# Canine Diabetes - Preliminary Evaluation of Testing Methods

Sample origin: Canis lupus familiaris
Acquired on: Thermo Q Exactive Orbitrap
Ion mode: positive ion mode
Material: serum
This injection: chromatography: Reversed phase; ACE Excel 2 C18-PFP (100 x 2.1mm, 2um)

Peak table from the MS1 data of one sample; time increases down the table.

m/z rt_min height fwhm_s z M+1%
149.0818 0.06 1.3e6 1 - -
128.0565 0.06 4.1e6 1 - -
113.0455 0.06 2.7e6 1 - -
127.0725 0.06 2.2e6 1 - -
129.0404 0.06 2.2e6 1 - -
172.9560 0.06 1.5e7 1 - -
429.3718 0.06 1.1e7 1 - -
434.2288 0.06 8.4e6 1 1 29
430.3772 0.06 5.9e6 1 1 25
174.9527 0.06 4.7e6 1 - -
124.0868 0.06 3.4e6 1 1 6
85.0760 0.06 2.8e6 1 - -
171.9591 0.06 2.1e6 1 - -
144.9818 0.06 1.9e6 1 1 5
758.5680 0.06 1.1e6 1 1 42
99.5120 0.07 1.1e7 1 - -
101.0709 0.07 2.8e6 1 - -
406.7471 0.07 1.2e6 1 - -
139.9877 0.07 1.1e6 1 - -
282.9097 0.07 1.0e6 1 1 17
111.0199 0.07 9.2e7 1 - -
109.5220 0.07 3.8e7 1 - -
112.0176 0.07 3.6e7 1 - -
98.0137 0.07 1.6e7 1 - -
81.5204 0.07 1.2e7 1 - -
89.0082 0.07 9.5e6 1 - -
90.5067 0.07 8.7e6 1 - -
88.5090 0.07 6.8e6 1 - -
181.9877 0.07 6.0e6 1 - -
131.5333 0.07 5.9e6 1 - -
113.0164 0.07 5.1e6 1 - -
100.5099 0.07 4.5e6 1 - -
122.5469 0.07 3.8e6 1 - -
91.5044 0.07 3.2e6 1 - -
186.9805 0.07 3.0e6 1 1 6
132.5310 0.07 2.5e6 1 - -
111.5185 0.07 2.2e6 1 - -
140.9613 0.07 1.9e6 1 - -
114.0163 0.07 1.4e6 1 - -
110.0200 0.07 4.6e8 1 - -
98.5120 0.07 2.1e8 1 - -
89.5066 0.07 1.1e8 1 - -
182.9847 0.07 8.9e7 1 1 6
102.0338 0.07 5.4e7 1 - -
110.5211 0.07 4.5e7 1 1 16
109.0227 0.07 3.0e7 1 - -
141.9583 0.07 2.2e7 1 1 3
97.5145 0.07 1.4e7 1 - -
99.0135 0.07 1.3e7 1 - -
154.9899 0.07 1.2e7 1 1 3
113.9634 0.07 7.7e6 1 1 1
77.9986 0.07 6.9e6 1 - -
167.0124 0.07 6.1e6 4 1 6
90.0085 0.07 5.9e6 1 - -
180.9894 0.07 5.4e6 1 - -
102.5353 0.07 4.3e6 1 - -
328.9142 0.07 3.3e6 1 - -
138.9950 0.07 2.5e6 1 - -
287.8879 0.07 2.3e6 1 - -
224.0111 0.07 2.2e6 1 - -
159.9688 0.07 2.1e6 1 - -
117.0277 0.07 2.0e6 1 - -
148.4740 0.07 1.6e6 1 - -
119.0252 0.07 1.5e6 1 - -
139.9629 0.07 1.3e6 1 - -
130.5331 0.07 1.3e6 1 - -
171.9926 0.08 2.7e6 2 - -
118.0861 0.08 1.5e6 34 1 5
199.9872 0.08 1.1e6 2 - -
158.9610 0.08 2.0e6 12 - -
115.0753 0.13 1.6e6 19 1 7
74.0601 0.17 1.4e6 25 1 4
101.0597 0.17 1.3e6 16 - -
119.0814 0.27 1.2e6 25 - -
159.9688 0.56 3.8e6 28 1 3
141.9584 0.57 5.8e6 28 1 2
158.0025 0.58 2.1e6 6 1 5
120.0235 0.58 1.8e6 6 1 2
130.0078 0.58 1.4e6 6 1 4
90.5258 0.60 2.0e7 5 - -
99.5311 0.60 8.7e6 32 - -
79.0179 0.60 6.4e6 6 - -
128.0191 0.60 5.3e6 4 1 11
88.0232 0.60 4.8e6 23 - -
110.0086 0.60 1.9e6 4 1 12
70.0125 0.60 1.8e6 5 - -
151.0349 0.60 1.8e6 4 1 12
105.0032 0.60 1.5e6 4 1 5
82.5371 0.60 1.5e6 4 - -
91.0273 0.60 1.4e6 5 - -
125.9861 0.61 9.3e6 5 1 3
143.9965 0.61 5.9e6 9 1 3
102.9702 0.61 2.8e6 5 - -
84.9596 0.61 2.3e6 5 - -
146.1649 0.61 1.9e6 5 1 7
120.9807 0.61 1.1e6 6 - -
147.1125 0.62 5.0e6 3 1 6
140.0680 0.62 2.8e6 3 1 5
152.9468 0.62 1.9e6 2 1 15
133.0969 0.62 1.1e6 4 - -
220.9341 0.63 2.0e6 3 - -
288.9210 0.63 1.6e6 5 - -
226.9508 0.65 1.4e8 4 1 4
362.9251 0.65 2.3e7 3 1 5
294.9380 0.65 1.9e7 3 1 4
430.9125 0.65 1.6e7 3 1 7
498.9000 0.65 7.7e6 3 - -
566.8872 0.65 5.8e6 3 - -
634.8746 0.65 4.4e6 3 - -
446.8864 0.65 1.2e6 2 - -
83.0215 0.65 1.2e6 3 - -
90.9765 0.66 7.9e7 4 1 1
158.9637 0.66 6.5e7 4 - -
242.9247 0.66 9.2e6 3 - -
82.0263 0.66 8.6e6 5 1 2
106.9504 0.66 2.1e6 4 - -
174.9376 0.66 2.0e6 3 - -
378.8991 0.66 1.8e6 2 - -
310.9119 0.66 1.7e6 2 - -
488.8713 0.66 1.2e6 2 - -
216.9222 0.67 5.9e7 2 - -
218.9191 0.67 1.9e7 2 - -
284.9092 0.67 5.8e6 3 - -
352.8964 0.67 5.4e6 3 - -
191.0762 0.67 4.4e6 3 - -
420.8837 0.67 2.5e6 2 - -
354.8933 0.67 1.8e6 4 - -
286.9062 0.67 1.8e6 4 - -
169.0944 0.67 1.2e6 5 - -
177.0606 0.67 1.2e6 2 - -
155.0787 0.67 1.0e6 3 - -
80.9478 0.68 4.1e7 3 - -
206.8934 0.68 2.1e7 3 - -
82.9448 0.68 1.5e7 3 - -
138.9062 0.68 1.1e7 2 - -
148.9350 0.68 8.1e6 3 - -
96.9217 0.68 6.1e6 3 - -
232.8960 0.68 4.9e6 2 - -
120.0030 0.68 2.1e6 3 - -
219.0260 0.70 1.3e7 3 1 7
196.8647 0.70 5.8e6 3 - -
150.0135 0.70 2.6e6 2 - -
177.0242 0.70 1.3e6 3 - -
203.0520 0.71 1.7e8 4 1 7
175.1185 0.71 9.5e7 3 1 7
156.0765 0.71 2.8e7 3 - -
191.0398 0.71 1.5e7 3 - -
178.0582 0.71 9.7e6 2 - -
148.0035 0.71 6.1e6 3 - -
261.0104 0.71 4.7e6 2 - -
142.0473 0.71 4.6e6 3 - -
164.0291 0.71 3.6e6 2 - -
155.0424 0.71 3.2e6 3 - -
133.0605 0.71 2.7e6 2 - -
106.0498 0.71 2.7e6 2 - -
150.0756 0.71 1.8e6 3 - -
161.1281 0.71 1.5e6 2 - -
263.0072 0.71 1.5e6 2 - -
207.0136 0.71 1.3e6 2 - -
187.1183 0.71 1.3e6 2 - -
176.1153 0.71 1.1e6 2 - -
147.0761 0.72 2.4e8 3 1 5
169.0581 0.72 1.3e8 3 1 5
130.0497 0.72 5.5e7 3 1 5
189.1592 0.72 3.3e7 3 1 9
192.0738 0.72 2.8e7 3 1 7
185.0319 0.72 1.0e7 3 - -
151.0474 0.72 7.4e6 3 1 5
152.0315 0.72 6.3e6 3 1 5
383.1148 0.72 4.7e6 3 - -
114.0604 0.72 1.9e6 2 - -
83.0603 0.72 1.4e6 3 - -
101.0708 0.72 1.2e6 2 - -
170.0919 0.73 2.0e8 2 1 7
120.0654 0.73 6.6e7 3 - -
90.0549 0.73 3.0e7 3 1 3
227.1131 0.73 2.3e7 2 1 9
249.0950 0.73 7.4e6 2 - -
145.0494 0.73 5.4e6 2 - -
102.0548 0.73 5.0e6 3 1 4
127.0388 0.73 4.6e6 2 1 7
124.0867 0.73 4.6e6 2 1 6
85.0283 0.73 4.4e6 2 1 5
198.0966 0.73 4.1e6 4 1 8
97.0283 0.73 3.0e6 2 1 5
270.1174 0.73 2.7e6 2 1 14
325.1119 0.73 2.7e6 2 - -
315.1265 0.73 2.6e6 2 - -
74.0600 0.73 1.8e6 3 1 2
144.0653 0.73 1.8e6 3 - -
163.0596 0.73 1.7e6 3 - -
148.0731 0.73 1.7e6 3 - -
171.0889 0.73 1.7e6 2 - -
84.0441 0.73 1.6e6 2 - -
180.0862 0.73 1.4e6 4 - -
132.0653 0.74 1.1e7 3 1 5
157.1697 0.74 1.8e6 2 - -
280.0912 0.75 1.9e7 2 1 9
258.1093 0.75 1.8e7 3 1 8
148.0424 0.75 4.5e6 2 1 5
223.0919 0.75 3.0e6 2 1 8
218.1493 0.75 2.8e6 2 - -
241.1023 0.75 2.6e6 2 - -
205.1542 0.75 1.1e6 2 - -
245.0736 0.75 1.1e6 2 - -
121.0718 0.76 1.1e8 2 1 2
188.0347 0.76 2.0e7 2 1 5
198.1231 0.76 1.0e7 2 1 9
120.0765 0.76 6.9e6 3 - -
241.1287 0.76 6.2e6 2 1 9
189.1342 0.76 2.4e6 2 - -
122.0689 0.76 1.6e6 3 - -
120.1017 0.76 1.5e6 2 - -
204.0086 0.76 1.5e6 2 - -
83.0215 0.76 1.1e6 4 - -
198.0845 0.77 2.3e7 3 1 6
148.0601 0.77 8.4e6 3 1 5
191.1385 0.77 3.0e6 2 - -
214.0582 0.77 2.0e6 2 - -
353.0800 0.77 1.1e6 2 - -
166.0529 0.78 1.1e8 2 1 5
118.0614 0.78 5.1e6 2 1 4
164.0916 0.78 3.5e6 2 1 6
149.0265 0.78 1.9e6 2 - -
315.1628 0.78 1.2e6 1 - -
351.1974 0.78 1.2e6 2 - -
309.1282 0.78 1.2e6 3 1 13
373.1795 0.78 1.2e6 2 1 21
210.0164 0.78 1.1e6 3 - -
156.0418 0.78 1.0e6 4 - -
176.1025 0.79 1.2e8 3 1 6
159.0761 0.79 2.3e7 3 1 6
115.0365 0.79 2.1e6 2 - -
93.0545 0.79 2.0e6 3 - -
113.0708 0.79 1.1e6 3 - -
177.0065 0.79 1.0e6 2 - -
257.1463 0.80 1.1e7 2 1 11
100.0504 0.80 3.4e6 3 - -
235.1645 0.80 4.3e7 3 1 11
159.0509 0.80 3.4e7 3 1 4
181.0325 0.80 8.7e6 3 - -
116.0456 0.80 5.8e6 2 - -
118.0860 0.81 7.0e8 3 1 6
140.0678 0.81 8.2e6 4 1 5
119.0831 0.81 2.4e6 3 - -
128.5212 0.81 1.7e6 3 - -
221.1853 0.82 5.0e7 3 1 11
104.0706 0.82 4.8e7 3 1 5
187.0572 0.82 1.6e7 3 1 7
263.0703 0.82 2.2e6 2 - -
99.0440 0.82 1.6e6 3 - -
104.1068 0.83 9.2e7 3 1 6
182.0477 0.83 1.8e7 3 1 5
129.0544 0.83 1.1e7 3 - -
182.1019 0.83 7.6e6 3 1 8
131.5333 0.83 4.6e6 4 - -
134.0809 0.83 3.9e6 5 - -
143.0412 0.83 2.8e6 3 - -
266.0826 0.83 2.7e6 3 - -
165.0754 0.83 2.5e6 4 - -
146.0808 0.83 1.8e6 3 - -
140.5384 0.83 1.8e6 3 - -
249.0274 0.83 1.5e6 4 - -
115.0869 0.83 1.4e6 3 - -
184.0630 0.83 1.4e6 3 - -
264.9997 0.83 1.1e6 3 - -
192.0349 0.83 1.0e6 3 - -
204.0294 0.83 1.0e6 3 - -
191.1496 0.85 1.5e6 3 - -
116.0705 0.86 1.1e9 4 1 6
138.0522 0.86 1.7e7 3 1 6
70.0651 0.86 1.5e7 4 1 5
130.0611 0.86 4.3e6 3 - -
231.1333 0.86 4.2e6 3 - -
117.0677 0.86 3.6e6 3 - -
112.0504 0.86 2.7e6 3 - -
171.0508 0.86 2.6e6 4 - -
160.0341 0.86 1.1e6 3 - -
134.0266 0.86 1.1e6 3 - -
246.1440 0.87 1.6e6 3 - -
161.0918 0.87 1.2e6 4 - -
151.0473 0.87 1.1e6 2 - -
129.0656 0.88 8.9e7 3 1 6
83.0603 0.88 1.5e6 18 - -
137.0707 0.89 1.4e7 3 - -
148.0965 0.89 8.8e6 3 1 7
106.0862 0.89 3.3e6 3 - -
119.0159 0.89 2.9e6 2 - -
152.0372 0.89 2.1e6 3 - -
132.0766 0.91 5.6e7 3 1 4
135.0953 0.91 1.4e7 4 - -
76.0757 0.91 9.5e6 3 - -
276.1182 0.91 3.5e6 3 1 11
162.0757 0.91 1.3e6 3 - -
189.1341 0.92 5.8e6 3 - -
130.0861 0.92 1.4e6 4 - -
114.0661 0.93 6.2e8 3 1 5
227.1244 0.93 5.2e7 3 1 7
190.1181 0.93 1.4e7 3 1 7
115.0631 0.93 7.6e6 3 - -
136.0478 0.93 7.3e6 3 1 4
249.1063 0.93 5.1e6 3 - -
189.0614 0.93 1.4e6 3 - -
138.0547 0.94 1.1e7 3 1 7
162.1121 0.96 2.3e8 3 1 7
184.0939 0.96 1.2e6 4 - -
175.1074 0.97 9.2e7 4 1 8
141.9584 0.97 5.5e6 308 1 3
79.0179 0.97 2.8e6 17 - -
197.0892 0.97 1.6e6 4 - -
112.0756 0.97 1.4e6 4 1 6
127.0500 0.97 1.2e6 3 - -
143.0813 0.99 1.3e7 3 - -
148.0965 0.99 3.3e6 5 1 6
132.1017 0.99 2.6e6 3 - -
184.0713 0.99 1.2e6 3 - -
203.1498 1.01 8.2e6 4 1 8
120.0654 1.02 1.9e7 3 1 4
142.0474 1.02 1.3e6 3 - -
144.1017 1.03 9.0e7 3 1 8
166.0835 1.03 3.6e6 4 1 7
287.1957 1.03 2.5e6 3 - -
309.1776 1.03 1.6e6 3 - -
130.0861 1.05 1.6e6 4 - -
146.0444 1.06 1.2e6 3 1 5
128.0705 1.06 1.2e6 3 1 7
161.0118 1.08 5.4e6 3 1 4
105.0385 1.08 5.3e6 3 - -
108.0387 1.08 3.7e6 3 - -
96.5308 1.08 3.5e6 3 - -
176.9841 1.08 2.2e6 3 - -
143.0813 1.08 1.6e6 4 - -
99.0334 1.08 1.6e6 4 - -
148.0601 1.08 1.2e6 4 - -
175.0710 1.08 1.1e6 4 - -
179.0223 1.08 1.1e6 3 - -
141.0656 1.10 6.4e6 3 - -
181.0524 1.10 3.3e6 4 - -
198.0870 1.10 1.6e6 3 - -
87.5255 1.10 1.3e6 4 - -
203.0342 1.11 3.5e6 3 - -
298.1311 1.11 1.8e6 2 - -
118.0861 1.12 7.9e8 3 1 6
72.0808 1.12 5.4e7 3 1 5
140.0679 1.12 8.8e6 3 1 5
119.0832 1.12 2.3e6 3 - -
202.0382 1.12 1.1e6 4 - -
217.1177 1.15 2.1e6 4 - -
132.0653 1.16 9.8e6 3 - -
160.0964 1.16 3.2e6 3 - -
171.0760 1.17 2.2e6 2 - -
104.0705 1.17 1.4e6 3 - -
129.1020 1.17 1.2e6 3 - -
173.0417 1.18 2.3e6 3 - -
151.0598 1.18 1.4e6 3 - -
148.0965 1.20 4.0e7 3 1 6
119.0176 1.20 8.0e6 4 1 2
118.0498 1.20 2.6e6 3 - -
146.0810 1.20 1.5e6 3 - -
74.0235 1.20 1.4e6 2 - -
170.0784 1.20 1.3e6 2 - -
140.0317 1.20 1.1e6 3 - -
130.0861 1.21 1.3e7 3 1 7
115.0284 1.21 8.7e6 5 1 1
103.5204 1.21 4.7e6 5 1 2
174.9910 1.21 4.5e6 5 1 4
130.5256 1.21 4.2e6 4 - -
128.0230 1.21 3.6e6 3 1 2
106.0231 1.21 1.9e6 5 - -
135.0026 1.21 1.8e6 4 1 3
193.0015 1.21 1.8e6 5 1 4
205.0283 1.21 1.6e6 4 1 12
170.0121 1.21 1.3e6 5 1 7
94.5151 1.21 1.3e6 5 - -
188.0226 1.21 1.2e6 5 1 7
233.9814 1.21 1.1e6 3 - -
139.5309 1.21 1.0e6 3 - -
133.0605 1.22 5.4e6 4 1 4
156.0765 1.22 3.3e6 3 - -
115.0500 1.22 1.9e6 4 1 9
155.0423 1.22 1.9e6 4 - -
143.0813 1.22 1.2e6 3 - -
280.1383 1.24 2.3e6 4 1 12
219.0969 1.24 1.6e6 3 - -
134.0810 1.24 1.3e6 3 - -
141.0657 1.25 2.3e6 4 1 6
124.0392 1.25 1.2e6 4 1 6
146.1173 1.26 2.3e7 3 1 7
189.1228 1.28 4.5e6 3 1 8
144.1017 1.28 1.4e6 4 - -
189.0866 1.29 5.3e6 3 1 7
211.0684 1.29 1.1e6 3 1 7
219.1334 1.32 2.4e6 3 1 10
102.0549 1.32 2.1e6 3 1 5
115.0501 1.32 1.1e6 4 - -
180.0685 1.33 7.4e6 3 1 6
150.0581 1.40 1.8e8 4 1 5
133.0316 1.40 1.8e7 4 1 5
104.0527 1.40 6.8e6 4 1 4
166.0529 1.40 3.1e6 7 1 5
